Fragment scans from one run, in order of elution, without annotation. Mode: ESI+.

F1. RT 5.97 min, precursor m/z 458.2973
x = [458.2973, 437.2719, 437.7727];
y = [100, 2, 1];

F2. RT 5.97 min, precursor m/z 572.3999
x = [117.0569, 175.1061, 389.2416, 447.2878, 233.1559, 531.3494, 331.1969, 505.3317, 371.2297, 458.2962, 531.8511, 563.3734, 313.1852, 115.0417];
y = [100, 65, 64, 54, 48, 46, 45, 40, 37, 31, 31, 30, 29, 27];

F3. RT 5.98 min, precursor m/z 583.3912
x = [583.3914, 582.3796, 582.8825];
y = [100, 2, 1];

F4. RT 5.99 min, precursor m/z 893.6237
x = [893.6234];
y = [100];

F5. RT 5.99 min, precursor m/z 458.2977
x = [458.2974, 437.2721, 437.7784];
y = [100, 1, 1];

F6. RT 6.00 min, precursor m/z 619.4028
x = [583.3913, 619.4023, 583.8929, 584.3949, 540.0042, 584.8953, 477.9835, 575.3764, 558.0161, 575.8730];
y = [100, 97, 56, 17, 11, 4, 4, 4, 3, 3];

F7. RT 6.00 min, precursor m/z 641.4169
x = [641.4164, 612.4136, 583.3909, 597.3901, 612.9153, 583.8942, 639.4157, 597.8906, 117.0215, 598.3969, 605.9047, 605.4042, 228.9648, 604.4011];
y = [100, 4, 3, 2, 2, 2, 2, 1, 1, 1, 1, 1, 1, 1];

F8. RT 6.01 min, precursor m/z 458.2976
x = [458.2970, 437.2690, 437.7751, 104.9571, 228.9629];
y = [100, 1, 1, 1, 1];

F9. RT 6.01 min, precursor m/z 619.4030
x = [619.4020, 583.3904, 583.8921, 584.3942, 540.0031, 617.4029, 477.9837, 584.8961, 558.0141, 582.3823, 575.3743, 575.8733, 475.9879];
y = [100, 84, 47, 14, 14, 7, 5, 4, 3, 3, 3, 3, 3];

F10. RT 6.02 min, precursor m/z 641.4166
x = [641.4160, 612.4112, 612.9121, 583.3884, 639.4166, 613.4141, 117.0204, 583.8876, 597.3889, 228.9622, 605.4052, 604.3961, 597.8890, 605.9067];
y = [100, 8, 5, 2, 2, 1, 1, 1, 1, 1, 1, 1, 1, 1];

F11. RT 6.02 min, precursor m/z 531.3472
x = [531.3472, 487.3181, 487.8198, 488.3235, 528.3237, 510.3205, 228.9646, 458.3955, 119.0512, 488.8194, 510.8248, 458.2937, 511.3184, 528.6636];
y = [100, 11, 7, 3, 2, 1, 1, 1, 1, 1, 1, 1, 1, 1];

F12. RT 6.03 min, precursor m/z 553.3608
x = [553.3607, 509.3330, 509.8324, 510.3369, 487.3174, 228.9637, 532.3394, 487.8171, 532.8399, 157.0941, 510.8339, 542.8425, 550.3301];
y = [100, 9, 6, 3, 3, 2, 1, 1, 1, 1, 1, 1, 1];

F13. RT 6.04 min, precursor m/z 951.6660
x = [951.6656];
y = [100];

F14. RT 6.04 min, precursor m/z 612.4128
x = [612.4125, 583.3906, 583.8923, 582.3810, 584.3944];
y = [100, 3, 1, 1, 1];

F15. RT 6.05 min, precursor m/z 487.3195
x = [487.3192, 466.2949, 466.7964];
y = [100, 2, 1];

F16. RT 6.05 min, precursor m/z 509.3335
x = [509.3330, 488.3088, 488.8112, 498.3064, 489.3140];
y = [100, 2, 1, 1, 1];

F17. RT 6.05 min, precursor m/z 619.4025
x = [619.4030, 583.3909, 583.8923, 540.0040, 617.4041, 582.3826, 584.3953, 582.8847, 477.9836, 558.0157, 475.9879, 455.9823, 616.0612, 616.3901];
y = [100, 60, 37, 26, 18, 16, 11, 8, 8, 8, 5, 4, 4, 4];

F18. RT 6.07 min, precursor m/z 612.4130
x = [612.4130, 611.3886, 611.8898];
y = [100, 2, 1];

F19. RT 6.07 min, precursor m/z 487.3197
x = [487.3197, 466.2935, 466.7971];
y = [100, 1, 1];

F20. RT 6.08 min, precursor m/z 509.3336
x = [509.3337, 488.3067, 488.8111, 487.3202, 498.3101];
y = [100, 2, 1, 1, 1];

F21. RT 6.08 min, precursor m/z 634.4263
x = [634.4261, 623.4030, 623.9047, 604.3946, 631.4045, 487.3206, 631.0750, 624.4050, 604.8981, 612.4119, 630.8935, 632.0317, 131.0380, 631.6981];
y = [100, 8, 5, 3, 2, 2, 2, 2, 2, 2, 1, 1, 1, 1];

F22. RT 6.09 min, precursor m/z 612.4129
x = [612.4127, 611.3962, 611.8979];
y = [100, 1, 1];

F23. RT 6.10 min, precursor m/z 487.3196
x = [487.3190, 466.2946, 466.7978];
y = [100, 2, 1];

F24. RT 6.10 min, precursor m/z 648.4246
x = [612.4130, 648.4244, 612.9143, 613.4163, 613.9178, 604.3986, 645.4136];
y = [100, 91, 59, 20, 5, 4, 3];

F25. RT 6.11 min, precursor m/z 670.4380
x = [670.4380, 626.4102, 634.4276, 612.4132, 626.9115, 634.9282, 612.9153, 641.4351, 668.4378, 627.4144, 635.4310, 117.0211, 645.4173, 641.9379];
y = [100, 5, 5, 3, 3, 3, 2, 2, 2, 1, 1, 1, 1, 1];

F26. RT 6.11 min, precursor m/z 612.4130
x = [612.4126, 611.4025, 611.9037];
y = [100, 1, 1];

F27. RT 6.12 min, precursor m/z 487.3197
x = [487.3193, 466.2953, 466.7981];
y = [100, 2, 1];

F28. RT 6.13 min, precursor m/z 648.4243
x = [612.4125, 648.4239, 612.9140, 613.4158, 646.4247, 604.3955, 613.9174];
y = [100, 86, 61, 20, 5, 4, 4];

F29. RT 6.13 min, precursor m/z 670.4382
x = [670.4379, 641.4342, 612.4135, 626.4116, 634.4278, 612.9161, 626.9094, 641.9360, 668.4392, 117.0206, 668.9374, 487.3201, 627.4147, 634.9296];
y = [100, 4, 3, 3, 3, 2, 2, 2, 2, 2, 2, 1, 1, 1];

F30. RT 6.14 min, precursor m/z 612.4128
x = [612.4127, 611.4041, 611.9070];
y = [100, 3, 2];

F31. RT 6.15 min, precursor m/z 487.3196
x = [487.3192, 466.2977, 466.7964];
y = [100, 2, 1];

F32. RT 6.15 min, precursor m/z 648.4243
x = [612.4131, 648.4238, 612.9147, 613.4152, 646.4268, 613.9159, 611.9075, 611.4023];
y = [100, 89, 59, 20, 11, 5, 3, 3];

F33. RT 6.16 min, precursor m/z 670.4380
x = [670.4378, 641.4344, 641.9351, 642.4382, 668.4390, 612.4114, 612.9133, 487.3189, 626.4108, 117.0208, 633.4120, 634.4256, 195.0638, 626.9160];
y = [100, 13, 7, 3, 3, 2, 2, 2, 2, 1, 1, 1, 1, 1];

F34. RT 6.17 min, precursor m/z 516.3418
x = [516.3414, 495.3174, 495.8180, 487.3193];
y = [100, 2, 1, 1];

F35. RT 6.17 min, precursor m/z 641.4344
x = [641.4338, 612.4117, 612.9125, 613.4158, 611.4033, 604.3959, 117.0572];
y = [100, 6, 4, 1, 1, 1, 1];

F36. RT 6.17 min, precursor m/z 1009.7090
x = [1009.7079];
y = [100];

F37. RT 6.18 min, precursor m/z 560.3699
x = [560.3688, 516.3414, 516.8433, 517.3454, 557.3531, 517.8470, 557.6912, 558.0289, 539.3445, 549.3447];
y = [100, 40, 27, 9, 4, 3, 3, 2, 2, 1];

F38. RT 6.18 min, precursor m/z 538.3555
x = [538.3551, 517.3334, 527.3301, 517.8306];
y = [100, 1, 1, 1];

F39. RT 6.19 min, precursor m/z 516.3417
x = [516.3416, 495.3177, 495.8185];
y = [100, 1, 1];

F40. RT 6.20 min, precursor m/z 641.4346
x = [641.4343, 612.4139];
y = [100, 1];

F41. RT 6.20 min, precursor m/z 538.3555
x = [538.3552, 527.3326, 517.3290, 516.3412, 517.8363, 527.8287, 516.8420, 157.0961];
y = [100, 2, 1, 1, 1, 1, 1, 1];

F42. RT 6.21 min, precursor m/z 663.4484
x = [663.4478, 652.4257, 652.9281, 633.4200, 659.9147, 660.4218, 633.9198, 516.3389, 653.4282, 660.0919, 661.4449, 516.8424, 175.1073, 131.0381];
y = [100, 6, 4, 2, 2, 2, 2, 2, 1, 1, 1, 1, 1, 1];

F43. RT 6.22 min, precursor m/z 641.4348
x = [641.4346, 640.4203, 640.9196];
y = [100, 1, 1];

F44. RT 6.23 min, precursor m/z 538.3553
x = [538.3546, 527.3313, 516.3414, 516.8418, 527.8346, 517.8338, 517.3356, 228.9613, 295.1370, 528.3367, 157.0937, 515.3331];
y = [100, 4, 2, 2, 2, 1, 1, 1, 1, 1, 1, 1];

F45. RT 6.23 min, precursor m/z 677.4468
x = [641.4340, 677.4455, 641.9362, 642.4375, 642.9377, 633.4176, 675.4480];
y = [100, 86, 60, 21, 5, 4, 4];

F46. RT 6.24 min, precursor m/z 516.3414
x = [516.3413, 495.3183, 495.8198];
y = [100, 2, 1];

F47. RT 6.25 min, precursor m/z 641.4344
x = [641.4345, 640.4253, 640.9286];
y = [100, 2, 1];

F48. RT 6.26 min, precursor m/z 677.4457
x = [641.4343, 677.4450, 641.9357, 642.4371, 675.4488, 642.9387, 633.4175];
y = [100, 83, 67, 23, 6, 6, 3];

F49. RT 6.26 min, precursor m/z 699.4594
x = [699.4583, 641.4366, 663.4481, 655.4304, 516.3405, 641.9363, 670.4587, 655.9281, 663.9517, 697.4631, 670.9594, 516.8422, 117.0204, 642.4372];
y = [100, 5, 4, 4, 3, 3, 3, 3, 2, 2, 2, 1, 1, 1];

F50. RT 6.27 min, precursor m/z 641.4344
x = [641.4340, 640.4256, 640.9279];
y = [100, 3, 2];

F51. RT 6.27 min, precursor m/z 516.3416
x = [516.3413, 495.3186, 495.8181];
y = [100, 1, 1];

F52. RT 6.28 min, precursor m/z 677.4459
x = [641.4340, 677.4456, 641.9351, 642.4362, 675.4474, 642.9392, 640.4246, 633.4171];
y = [100, 72, 62, 23, 9, 6, 4, 3];

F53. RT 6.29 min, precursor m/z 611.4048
x = [611.4046, 567.3771, 567.8771, 545.3616, 516.3384, 568.3816, 545.8647, 516.8412, 228.9644, 590.3786, 590.8792, 157.0937, 591.3864, 546.3707];
y = [100, 6, 4, 3, 2, 2, 1, 1, 1, 1, 1, 1, 1, 1];

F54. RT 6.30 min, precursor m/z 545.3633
x = [545.3630, 516.3417, 524.3380, 516.8447, 524.8408];
y = [100, 3, 1, 1, 1];

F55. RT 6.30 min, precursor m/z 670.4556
x = [670.4559, 641.4348, 641.9351, 642.4365, 640.4246, 633.4168, 633.9205, 117.0567];
y = [100, 8, 5, 1, 1, 1, 1, 1];

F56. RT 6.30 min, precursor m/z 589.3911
x = [589.3909, 545.3629, 545.8649, 546.3663, 586.3671, 516.3417, 516.8439, 585.8611, 546.8682, 586.0369, 586.7085, 561.3760, 568.3627];
y = [100, 35, 25, 10, 4, 4, 3, 2, 2, 2, 2, 1, 1];

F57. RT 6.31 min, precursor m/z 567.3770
x = [567.3768, 556.3564, 546.3535, 546.8562, 556.8557, 545.3613, 157.0941, 545.8674];
y = [100, 1, 1, 1, 1, 1, 1, 1];

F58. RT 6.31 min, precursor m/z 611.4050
x = [611.4049, 567.3763, 567.8790, 545.3632, 545.8629, 568.3804, 546.3671, 228.9632, 568.8795, 586.3718, 586.0390, 569.3851, 591.7177, 608.3689];
y = [100, 22, 18, 15, 6, 5, 3, 3, 2, 2, 1, 1, 1, 1];

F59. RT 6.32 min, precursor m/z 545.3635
x = [545.3634, 524.3397, 524.8427];
y = [100, 1, 1];

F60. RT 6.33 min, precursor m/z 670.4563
x = [670.4561, 641.4332, 641.9355, 640.4241];
y = [100, 1, 1, 1];

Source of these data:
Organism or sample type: Paenibacillus
Acquired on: impact HD
This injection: medium: Nutrient Broth; treatment: no additive; material: bacterial culture extract; time: 96 h
Study: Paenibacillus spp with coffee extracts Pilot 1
